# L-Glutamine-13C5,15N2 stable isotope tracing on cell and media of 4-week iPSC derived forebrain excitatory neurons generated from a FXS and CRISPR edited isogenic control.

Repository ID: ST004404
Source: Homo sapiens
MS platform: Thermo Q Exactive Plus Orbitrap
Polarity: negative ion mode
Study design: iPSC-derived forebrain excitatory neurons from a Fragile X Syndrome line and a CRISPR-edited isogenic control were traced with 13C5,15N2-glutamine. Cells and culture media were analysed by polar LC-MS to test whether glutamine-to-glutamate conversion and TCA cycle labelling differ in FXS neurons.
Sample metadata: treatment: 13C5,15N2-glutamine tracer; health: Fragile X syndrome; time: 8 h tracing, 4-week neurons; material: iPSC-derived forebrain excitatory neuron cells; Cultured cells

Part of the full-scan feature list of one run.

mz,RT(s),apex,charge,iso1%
173.082,114,1.4e6,-,-
177.077,114,1.4e6,-,-
98.023,114,1.3e6,-,-
111.055,114,1.2e6,-,-
116.024,114,1.1e6,-,-
184.062,114,1.1e6,-,-
96.055,114,1.0e6,-,-
216.089,114,1.0e6,-,-
106.040,115,4.5e7,1,6
107.035,115,1.7e7,1,5
132.056,115,9.4e6,1,8
91.029,115,6.3e6,1,5
131.035,115,5.4e6,1,6
120.056,115,4.5e6,1,6
130.040,115,4.3e6,-,-
134.035,115,3.9e6,-,-
157.051,115,3.9e6,1,7
118.040,115,3.8e6,1,7
171.067,115,3.5e6,1,10
105.045,115,3.5e6,-,-
133.051,115,3.1e6,-,-
121.051,115,3.0e6,-,-
123.055,115,2.8e6,1,7
150.066,115,2.8e6,1,8
159.067,115,2.8e6,1,11
163.062,115,2.6e6,-,-
186.078,115,2.5e6,1,9
124.051,115,2.4e6,-,-
147.067,115,2.2e6,1,10
90.008,115,2.1e6,-,-
175.062,115,2.1e6,1,12
93.008,115,2.0e6,-,-
144.056,115,1.8e6,-,-
146.071,115,1.6e6,-,-
189.078,115,1.6e6,-,-
172.062,115,1.6e6,1,7
121.040,115,1.5e6,-,-
198.078,115,1.5e6,-,-
146.035,115,1.4e6,-,-
173.046,115,1.4e6,-,-
